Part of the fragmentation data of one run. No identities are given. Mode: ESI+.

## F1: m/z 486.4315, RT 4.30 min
Very strong [70-100%] at m/z 486.432.
Strong [30-70%] at m/z 444.380.
Weak [0-10%] at m/z 81.071,165.088,195.037,445.304.

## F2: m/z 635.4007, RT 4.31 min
Very strong [70-100%] at m/z 195.036.
Strong [30-70%] at m/z 575.297.
Medium [10-30%] at m/z 441.338,575.333,635.404.
Weak [0-10%] at m/z 440.983,465.306,617.158.

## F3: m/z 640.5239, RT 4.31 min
Very strong [70-100%] at m/z 313.271,580.281,605.485.
Strong [30-70%] at m/z 195.035,227.134,351.254,446.360,505.382,526.410,536.305,587.472,605.431.
Medium [10-30%] at m/z 133.085,179.143,277.216,446.337,467.379,479.379,622.178,623.485.
Weak [0-10%] at m/z 57.083,217.016.

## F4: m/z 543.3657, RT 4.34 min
Very strong [70-100%] at m/z 543.369.
Medium [10-30%] at m/z 420.357,483.341.
Weak [0-10%] at m/z 199.053,217.022,349.366,419.352,462.376,485.356,502.367,508.334,525.372.

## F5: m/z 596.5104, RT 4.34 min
Very strong [70-100%] at m/z 596.508.
Strong [30-70%] at m/z 579.482.
Medium [10-30%] at m/z 402.198,536.263.
Weak [0-10%] at m/z 89.063,133.088,177.112,286.962,327.203,377.259,385.358,401.192,419.354,424.283,535.253,536.285,536.307,554.310,555.315,561.439.

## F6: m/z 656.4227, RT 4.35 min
Very strong [70-100%] at m/z 195.036,462.396.
Strong [30-70%] at m/z 444.384,656.420.
Medium [10-30%] at m/z 427.350.
Weak [0-10%] at m/z 116.969,203.109,444.418,445.363,460.935,462.340.

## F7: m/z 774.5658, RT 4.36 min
Very strong [70-100%] at m/z 774.561.
Strong [30-70%] at m/z 756.555.
Medium [10-30%] at m/z 184.073.

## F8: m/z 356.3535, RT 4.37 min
Very strong [70-100%] at m/z 356.350.
Medium [10-30%] at m/z 256.964.
Weak [0-10%] at m/z 55.063,59.063,195.033,253.145.

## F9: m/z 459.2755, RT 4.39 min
Very strong [70-100%] at m/z 377.275,459.280.
Medium [10-30%] at m/z 195.034,418.298.
Weak [0-10%] at m/z 295.205,359.139,418.272.

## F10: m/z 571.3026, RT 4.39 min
Very strong [70-100%] at m/z 571.304.
Medium [10-30%] at m/z 232.985,377.072.
Weak [0-10%] at m/z 148.888,250.994,377.277,451.181,498.158,511.206,511.232.

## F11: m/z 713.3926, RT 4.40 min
Very strong [70-100%] at m/z 519.367.
Strong [30-70%] at m/z 501.358.
Medium [10-30%] at m/z 713.395.
Weak [0-10%] at m/z 217.017,501.382.

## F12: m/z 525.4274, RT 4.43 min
Very strong [70-100%] at m/z 376.288,525.426.
Strong [30-70%] at m/z 59.066,484.333,484.352,507.254.
Medium [10-30%] at m/z 508.323.
Weak [0-10%] at m/z 59.071.

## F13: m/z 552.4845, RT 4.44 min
Very strong [70-100%] at m/z 552.482.
Strong [30-70%] at m/z 534.283,535.451.
Medium [10-30%] at m/z 385.365,534.436.
Weak [0-10%] at m/z 133.086,177.117,214.893,215.002,215.051,221.139,283.173,339.343,376.294,430.885,535.473.

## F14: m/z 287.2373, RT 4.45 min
Very strong [70-100%] at m/z 287.234.
Strong [30-70%] at m/z 245.159,269.228,270.173.
Medium [10-30%] at m/z 135.116,185.134,215.180.
Weak [0-10%] at m/z 102.094,203.141.

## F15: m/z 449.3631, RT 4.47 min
Very strong [70-100%] at m/z 379.360.
Strong [30-70%] at m/z 407.355,431.349.
Medium [10-30%] at m/z 125.059,389.340,389.383,403.321,431.381.
Weak [0-10%] at m/z 111.084,163.148,165.089,195.044,361.339,371.346.

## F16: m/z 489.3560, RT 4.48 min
Very strong [70-100%] at m/z 489.360.
Medium [10-30%] at m/z 429.343.
Weak [0-10%] at m/z 195.030,447.367.

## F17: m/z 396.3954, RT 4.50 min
Very strong [70-100%] at m/z 59.065.
Medium [10-30%] at m/z 149.023,338.341,396.393.
Weak [0-10%] at m/z 261.155,303.310,379.217.

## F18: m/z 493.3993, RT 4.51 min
Very strong [70-100%] at m/z 59.064,493.393.
Strong [30-70%] at m/z 392.271,452.296,475.403.
Medium [10-30%] at m/z 155.068,315.304,376.297.

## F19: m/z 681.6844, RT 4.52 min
Very strong [70-100%] at m/z 344.350.
Medium [10-30%] at m/z 681.683.

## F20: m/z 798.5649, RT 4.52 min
Very strong [70-100%] at m/z 798.560.
Medium [10-30%] at m/z 184.074,780.555.
Weak [0-10%] at m/z 639.499.

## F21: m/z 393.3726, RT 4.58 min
Very strong [70-100%] at m/z 149.025.
Strong [30-70%] at m/z 109.102,376.265,393.374.
Medium [10-30%] at m/z 199.146.
Weak [0-10%] at m/z 57.076,67.056,71.089,81.072,115.081,116.967,121.032,127.088,150.026,151.036,155.083,167.032,195.034,261.156,267.272,279.159.

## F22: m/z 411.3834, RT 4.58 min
Very strong [70-100%] at m/z 217.018.
Medium [10-30%] at m/z 109.103.
Weak [0-10%] at m/z 411.383.

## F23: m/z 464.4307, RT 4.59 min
Very strong [70-100%] at m/z 446.388,447.407.
Medium [10-30%] at m/z 195.123,404.297,404.358.
Weak [0-10%] at m/z 89.063,133.087,138.092,139.096,177.091,400.367,418.379,423.321,428.363,429.371,444.395.

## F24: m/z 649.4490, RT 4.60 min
Very strong [70-100%] at m/z 649.456.
Medium [10-30%] at m/z 147.116,184.073,197.082,620.170,621.184,631.182.
Weak [0-10%] at m/z 147.021,165.031,184.084,195.035,339.017,453.374,589.070,589.346,593.129,617.415,631.264,631.471,631.495,631.515,647.430.

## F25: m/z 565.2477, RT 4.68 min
Very strong [70-100%] at m/z 565.248.
Strong [30-70%] at m/z 509.186.
Medium [10-30%] at m/z 223.052,279.115,371.054,453.123.
Weak [0-10%] at m/z 195.035,215.142,241.061,271.205,297.127,335.178,397.060.

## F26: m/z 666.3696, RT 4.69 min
Very strong [70-100%] at m/z 621.312,666.371.
Medium [10-30%] at m/z 509.185.
Weak [0-10%] at m/z 565.249.

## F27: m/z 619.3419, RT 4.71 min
Very strong [70-100%] at m/z 509.190.
Strong [30-70%] at m/z 559.206,560.166.
Medium [10-30%] at m/z 541.162.

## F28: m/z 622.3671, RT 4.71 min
Very strong [70-100%] at m/z 510.189.
Strong [30-70%] at m/z 454.127,509.186,566.252.
Medium [10-30%] at m/z 223.052,224.055,271.206,272.209,279.115,280.118,335.178,336.181,434.158,453.123,565.249.
Weak [0-10%] at m/z 215.143,216.146,397.061,398.064,433.155,620.342.

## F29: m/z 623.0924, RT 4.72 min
Very strong [70-100%] at m/z 510.189.
Strong [30-70%] at m/z 223.052,454.128,509.188,511.191,566.251,567.256.
Medium [10-30%] at m/z 224.055,271.206,272.210,279.115,280.118,335.180,336.183,433.151,434.157,453.125,455.129,565.245.
Weak [0-10%] at m/z 216.147,397.060,398.063.

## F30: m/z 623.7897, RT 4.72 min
Very strong [70-100%] at m/z 511.191,567.253.
Strong [30-70%] at m/z 510.188.
Medium [10-30%] at m/z 223.052,224.056,279.113,280.118,281.121,336.181,337.183,435.165,454.126,455.130,566.250.
Weak [0-10%] at m/z 225.058,271.203,272.209,273.210,335.180,398.065,434.155,509.186.

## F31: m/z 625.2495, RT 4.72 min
Very strong [70-100%] at m/z 565.249.
Strong [30-70%] at m/z 509.188.
Medium [10-30%] at m/z 223.053,453.120,512.197,513.198,569.258.
Weak [0-10%] at m/z 213.167,215.157,271.205,279.116,280.117,335.175,336.180,337.185,397.058,455.139,456.130,510.208,511.198,568.259,623.348.

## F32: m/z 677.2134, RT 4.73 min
Very strong [70-100%] at m/z 617.177.
Medium [10-30%] at m/z 616.171.
Weak [0-10%] at m/z 558.163.

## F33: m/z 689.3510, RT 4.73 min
Very strong [70-100%] at m/z 689.348.
Medium [10-30%] at m/z 69.047.
Weak [0-10%] at m/z 617.178,621.302,621.332,629.328,629.339.

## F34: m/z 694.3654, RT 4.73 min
Very strong [70-100%] at m/z 621.314.
Strong [30-70%] at m/z 579.539,694.361.
Medium [10-30%] at m/z 509.188,565.252,622.313.
Weak [0-10%] at m/z 74.096,215.146,271.210,453.117,510.186,692.175.

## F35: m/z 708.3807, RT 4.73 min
Very strong [70-100%] at m/z 708.380.
Medium [10-30%] at m/z 88.078,621.315.
Weak [0-10%] at m/z 271.212,435.097,509.183,565.247.

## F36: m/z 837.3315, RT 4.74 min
Very strong [70-100%] at m/z 643.293,837.320.
Medium [10-30%] at m/z 217.018.

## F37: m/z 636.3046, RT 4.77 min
Very strong [70-100%] at m/z 441.990,618.007.
Medium [10-30%] at m/z 337.165,339.884,500.163,619.296.
Weak [0-10%] at m/z 371.871,442.024,574.175,578.175,621.331.

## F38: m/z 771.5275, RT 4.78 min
Very strong [70-100%] at m/z 337.275,771.521.
Medium [10-30%] at m/z 753.522.
Weak [0-10%] at m/z 184.073,599.498.

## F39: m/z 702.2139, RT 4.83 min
Very strong [70-100%] at m/z 702.216.
Strong [30-70%] at m/z 355.071,371.104,445.119.
Medium [10-30%] at m/z 184.073,223.064,281.052,297.086,341.015,429.090,667.183.
Weak [0-10%] at m/z 147.073,266.999,359.021,415.048,651.139.

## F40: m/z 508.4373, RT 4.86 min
Very strong [70-100%] at m/z 508.437.
Weak [0-10%] at m/z 59.062,167.070,195.036,314.145,314.338,403.358,463.378.

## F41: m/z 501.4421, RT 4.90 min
Very strong [70-100%] at m/z 501.442.
Strong [30-70%] at m/z 59.064.
Medium [10-30%] at m/z 441.338.
Weak [0-10%] at m/z 165.091,165.102,179.121,419.351,457.349,499.859.

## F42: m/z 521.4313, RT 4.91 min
Very strong [70-100%] at m/z 521.437.
Strong [30-70%] at m/z 59.064.
Medium [10-30%] at m/z 195.036.
Weak [0-10%] at m/z 431.344,444.368.

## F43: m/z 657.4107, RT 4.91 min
Very strong [70-100%] at m/z 195.037.
Strong [30-70%] at m/z 616.182.
Medium [10-30%] at m/z 116.968,463.361,657.402.
Weak [0-10%] at m/z 445.372,557.174.

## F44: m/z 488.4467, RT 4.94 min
Very strong [70-100%] at m/z 470.370.
Medium [10-30%] at m/z 376.207,428.360,447.283.
Weak [0-10%] at m/z 165.091,320.146,375.214,446.368.

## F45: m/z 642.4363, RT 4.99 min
Very strong [70-100%] at m/z 507.406.
Strong [30-70%] at m/z 313.275,448.410,467.372,589.478,607.489.
Medium [10-30%] at m/z 195.038,227.128,351.251,430.400,589.499,625.414,642.443.
Weak [0-10%] at m/z 269.180,343.212,411.350,448.380,491.412,606.484,625.326.

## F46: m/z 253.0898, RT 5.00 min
Very strong [70-100%] at m/z 116.969,195.037.
Strong [30-70%] at m/z 59.064.
Weak [0-10%] at m/z 134.979,253.089.

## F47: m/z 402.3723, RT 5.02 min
Very strong [70-100%] at m/z 385.349.
Strong [30-70%] at m/z 131.096,367.335,367.368,402.376.
Medium [10-30%] at m/z 95.089,187.147,188.155,290.218,302.150.
Weak [0-10%] at m/z 59.062,173.133,178.132.

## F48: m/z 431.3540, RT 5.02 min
Very strong [70-100%] at m/z 431.351.
Strong [30-70%] at m/z 195.036,237.083.
Medium [10-30%] at m/z 116.968.
Weak [0-10%] at m/z 152.990,167.070,181.088.

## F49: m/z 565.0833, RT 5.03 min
Very strong [70-100%] at m/z 371.055.
Medium [10-30%] at m/z 195.037,329.008.
Weak [0-10%] at m/z 268.950,310.997,565.083.

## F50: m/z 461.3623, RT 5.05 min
Very strong [70-100%] at m/z 419.353.
Strong [30-70%] at m/z 461.367.
Medium [10-30%] at m/z 153.054,443.354.
Weak [0-10%] at m/z 155.072,167.071.

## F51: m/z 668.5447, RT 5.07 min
Very strong [70-100%] at m/z 668.548.
Strong [30-70%] at m/z 615.496,633.504.
Medium [10-30%] at m/z 227.127,339.288,351.253,437.364,493.392,533.420.
Weak [0-10%] at m/z 149.137,171.108,229.139,277.215,293.210,333.245,369.263,509.384,517.417,517.432,517.459,550.453,650.538.

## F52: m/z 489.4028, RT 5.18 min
Very strong [70-100%] at m/z 429.371.
Strong [30-70%] at m/z 177.087,299.231,447.374.
Medium [10-30%] at m/z 59.068,165.091,195.036,271.186,384.317,429.425.
Weak [0-10%] at m/z 137.097,149.147,153.100,167.097,181.057,191.140,232.992,272.195,300.224,412.353.

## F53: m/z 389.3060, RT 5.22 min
Very strong [70-100%] at m/z 195.036.
Strong [30-70%] at m/z 116.969.
Medium [10-30%] at m/z 371.055.
Weak [0-10%] at m/z 134.979.

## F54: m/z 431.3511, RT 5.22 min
Very strong [70-100%] at m/z 237.083,431.353.
Strong [30-70%] at m/z 195.036.
Medium [10-30%] at m/z 116.968,167.071.
Weak [0-10%] at m/z 151.075,152.987,165.095,181.085,193.086,207.103,217.120,403.337,413.340.

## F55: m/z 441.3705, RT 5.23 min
Very strong [70-100%] at m/z 441.372.
Strong [30-70%] at m/z 381.332,399.329,423.328,423.368.
Medium [10-30%] at m/z 109.105,123.122,147.120,151.011,161.094,177.162.
Weak [0-10%] at m/z 149.095,165.088,381.300.

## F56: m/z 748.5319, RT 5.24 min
Very strong [70-100%] at m/z 748.543.
Medium [10-30%] at m/z 184.074,540.474,664.469.
Weak [0-10%] at m/z 269.225,359.257,390.279,500.480,625.482,712.515,723.532,730.555.

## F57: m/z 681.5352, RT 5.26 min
Very strong [70-100%] at m/z 621.312.
Medium [10-30%] at m/z 509.182,565.251.
Weak [0-10%] at m/z 59.065,195.035,509.200,619.359,621.383.

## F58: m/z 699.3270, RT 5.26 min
Very strong [70-100%] at m/z 639.167.
Strong [30-70%] at m/z 195.039,522.138.
Medium [10-30%] at m/z 657.187.
Weak [0-10%] at m/z 116.970,579.553,595.171,638.161,639.192.

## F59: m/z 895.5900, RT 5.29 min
Very strong [70-100%] at m/z 701.560.
Strong [30-70%] at m/z 895.585.
Medium [10-30%] at m/z 184.074.

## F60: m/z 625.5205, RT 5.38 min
Very strong [70-100%] at m/z 195.036.
Strong [30-70%] at m/z 625.520.
Weak [0-10%] at m/z 116.968,339.290,431.353.

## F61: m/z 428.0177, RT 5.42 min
Very strong [70-100%] at m/z 165.090,191.107.
Strong [30-70%] at m/z 165.106.
Medium [10-30%] at m/z 163.111.

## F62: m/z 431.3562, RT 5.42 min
Very strong [70-100%] at m/z 167.071.
Strong [30-70%] at m/z 165.091,166.095.
Medium [10-30%] at m/z 151.076,163.111,167.095,177.091,189.091,193.086,203.106,207.101,221.117,403.355,413.340.
Weak [0-10%] at m/z 164.115,165.055,179.071,191.107,205.122,206.126,217.123,237.083.

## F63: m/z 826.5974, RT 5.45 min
Very strong [70-100%] at m/z 826.593.
Strong [30-70%] at m/z 808.585.
Medium [10-30%] at m/z 184.073.
Weak [0-10%] at m/z 195.035,601.514,641.518,643.468,667.529,685.549,767.453,767.518,806.022.

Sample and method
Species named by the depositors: Homo sapiens/Rattus norvegicus
Sample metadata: method: QTOF positive mode
Dataset: Metabolomics Workbench ST000661 - GNPS - CHOICE clinical weight loss study
